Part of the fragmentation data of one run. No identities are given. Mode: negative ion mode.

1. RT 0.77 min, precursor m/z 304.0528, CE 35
304.051 71, 286.040 349, 261.041 31, 260.044 40, 258.044 61
243.030 24, 242.045 25, 242.033 36, 230.049 86, 224.034 17
217.034 18, 186.043 11, 175.020 16, 174.023 197, 173.027 297
172.041 33, 172.030 77, 168.027 18, 154.031 65, 132.029 14
131.013 33, 130.017 101, 129.020 55, 128.034 33, 124.007 1000
79.957 76, 78.959 20

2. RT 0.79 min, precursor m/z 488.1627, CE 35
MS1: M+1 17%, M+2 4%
146.045 1000, 128.035 204, 102.055 141

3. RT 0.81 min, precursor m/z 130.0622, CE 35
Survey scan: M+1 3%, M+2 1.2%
88.040 1000

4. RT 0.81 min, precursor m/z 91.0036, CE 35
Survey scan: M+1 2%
84.422 843, 73.345 958, 61.835 1000, 56.767 906, 56.758 954
56.143 834, 50.598 742, 50.342 875

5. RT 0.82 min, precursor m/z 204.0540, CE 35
204.053 12, 160.027 21, 158.011 1000, 148.027 20, 130.017 588
112.021 11, 112.006 26, 86.010 16

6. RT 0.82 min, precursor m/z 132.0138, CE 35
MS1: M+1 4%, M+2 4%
132.012 448, 115.003 246, 114.019 48, 88.040 1000, 71.013 49

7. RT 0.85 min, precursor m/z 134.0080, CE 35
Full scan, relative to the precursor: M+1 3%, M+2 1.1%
134.007 1000, 107.035 292, 88.040 138, 52.059 125, 50.957 125

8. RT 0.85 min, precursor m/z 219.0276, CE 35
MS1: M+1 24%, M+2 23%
219.027 1000, 175.023 28, 173.026 42, 164.983 23, 145.029 22
128.962 23, 113.005 38, 112.987 48, 101.005 29, 99.008 46
98.973 31, 96.959 33, 87.006 48, 78.958 30, 71.013 33
59.024 21

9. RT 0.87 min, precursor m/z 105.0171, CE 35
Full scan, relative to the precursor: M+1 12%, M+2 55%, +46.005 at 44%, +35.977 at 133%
105.019 1000, 75.008 318, 70.254 83, 66.917 89, 65.400 84
56.228 89

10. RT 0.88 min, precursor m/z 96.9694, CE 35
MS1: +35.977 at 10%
96.969 110, 79.957 18, 78.958 1000

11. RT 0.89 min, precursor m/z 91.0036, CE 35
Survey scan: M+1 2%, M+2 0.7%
86.037 965, 78.475 1000, 69.102 967, 66.411 993, 55.297 919

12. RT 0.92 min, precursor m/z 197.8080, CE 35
197.807 500, 162.838 1000, 160.841 392

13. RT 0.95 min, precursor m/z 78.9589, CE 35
78.958 1000, 62.963 13

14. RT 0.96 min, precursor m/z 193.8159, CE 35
193.815 356, 158.846 1000, 148.061 18, 120.066 16

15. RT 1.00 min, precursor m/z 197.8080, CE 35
197.807 455, 162.838 1000, 160.841 373

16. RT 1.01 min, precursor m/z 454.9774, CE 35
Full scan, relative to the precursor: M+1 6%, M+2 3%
356.998 78, 259.021 1000, 241.011 10, 199.000 43, 168.990 23
138.979 33, 96.969 487, 78.959 88

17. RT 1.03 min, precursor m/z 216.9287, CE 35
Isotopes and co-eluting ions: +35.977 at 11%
198.917 71, 183.229 11, 170.892 16, 155.082 12, 154.897 17
148.831 11, 148.823 10, 148.811 10, 128.035 57, 119.034 16
113.005 12, 110.979 11, 101.005 41, 96.969 1000, 89.059 12
88.040 39, 86.045 10, 78.959 839, 57.014 11

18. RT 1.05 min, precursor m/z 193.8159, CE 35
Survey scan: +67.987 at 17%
193.815 320, 158.846 1000, 148.061 38, 120.066 28

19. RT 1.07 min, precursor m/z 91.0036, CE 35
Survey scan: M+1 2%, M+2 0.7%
68.838 915, 68.221 1000, 60.056 821, 55.049 834

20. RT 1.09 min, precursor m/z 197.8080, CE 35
197.807 474, 162.838 1000, 160.841 389, 78.958 14

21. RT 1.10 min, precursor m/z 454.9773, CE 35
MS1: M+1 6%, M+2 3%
356.998 85, 259.021 1000, 199.000 41, 168.990 22, 138.979 32
96.969 474, 78.959 83

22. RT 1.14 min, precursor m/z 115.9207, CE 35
115.920 957, 102.013 24, 99.925 1000, 98.024 32, 83.930 25
74.024 60

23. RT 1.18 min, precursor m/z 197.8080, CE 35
197.807 476, 162.838 1000, 160.841 380, 78.959 12

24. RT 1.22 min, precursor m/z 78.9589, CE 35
78.958 1000, 78.918 16

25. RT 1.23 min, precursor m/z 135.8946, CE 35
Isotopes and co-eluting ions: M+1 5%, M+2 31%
135.894 1000, 108.078 10, 100.925 249, 99.925 47, 61.975 9

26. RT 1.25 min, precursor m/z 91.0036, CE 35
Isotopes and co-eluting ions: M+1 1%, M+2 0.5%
85.228 1000, 81.049 869, 79.149 806, 70.804 813, 62.718 924
61.387 805

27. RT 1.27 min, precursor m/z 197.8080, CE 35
197.807 477, 162.838 1000, 160.841 377

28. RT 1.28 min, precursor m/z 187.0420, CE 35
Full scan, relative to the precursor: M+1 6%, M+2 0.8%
187.041 510, 115.020 588, 96.969 1000, 78.958 607

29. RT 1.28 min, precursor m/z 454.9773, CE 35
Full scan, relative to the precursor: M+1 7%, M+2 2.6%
356.998 85, 259.021 1000, 199.000 42, 168.990 22, 138.979 33
96.969 488, 78.959 84

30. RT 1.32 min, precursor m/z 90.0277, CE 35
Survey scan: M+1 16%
90.027 1000, 87.616 34, 80.109 32, 57.257 30

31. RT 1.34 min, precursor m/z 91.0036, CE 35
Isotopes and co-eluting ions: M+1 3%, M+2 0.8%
79.520 1000, 68.404 869, 68.226 940, 67.099 885, 58.223 872

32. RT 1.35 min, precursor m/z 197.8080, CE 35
197.807 488, 162.838 1000, 160.841 393

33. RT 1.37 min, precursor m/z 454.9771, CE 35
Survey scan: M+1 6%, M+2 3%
356.998 77, 259.021 1000, 241.011 11, 199.000 42, 168.990 22
138.979 32, 96.969 490, 78.959 82

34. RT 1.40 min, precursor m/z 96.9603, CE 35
96.960 111, 79.957 37, 78.958 1000

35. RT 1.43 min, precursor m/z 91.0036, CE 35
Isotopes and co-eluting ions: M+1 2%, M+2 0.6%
62.035 1000

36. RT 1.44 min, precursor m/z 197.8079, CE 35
197.807 475, 162.838 1000, 160.841 379

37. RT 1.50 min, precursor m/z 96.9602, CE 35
96.960 276, 79.957 113, 78.958 1000

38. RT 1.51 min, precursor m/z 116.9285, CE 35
116.928 1000, 99.925 970, 80.974 165, 78.958 46

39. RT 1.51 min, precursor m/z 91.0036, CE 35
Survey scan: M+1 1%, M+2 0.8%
74.032 846, 60.982 1000, 56.290 849, 52.045 761, 50.207 835

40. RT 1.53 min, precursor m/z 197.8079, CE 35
197.807 467, 162.838 1000, 160.841 381

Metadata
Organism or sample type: Homo sapiens
Instrument: Thermo Fusion Tribrid Orbitrap
Study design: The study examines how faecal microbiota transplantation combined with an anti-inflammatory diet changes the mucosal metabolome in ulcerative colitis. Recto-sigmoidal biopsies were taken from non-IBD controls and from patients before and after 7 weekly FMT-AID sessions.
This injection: clinical group: ulcerative colitis; treatment: before FMT-AID; material: colon biopsy; sample source: Biopsy; chromatography: Reversed phase; ACQUITY UPLC CSH C18 (100 x 1 mm, 1.7 um)
Study: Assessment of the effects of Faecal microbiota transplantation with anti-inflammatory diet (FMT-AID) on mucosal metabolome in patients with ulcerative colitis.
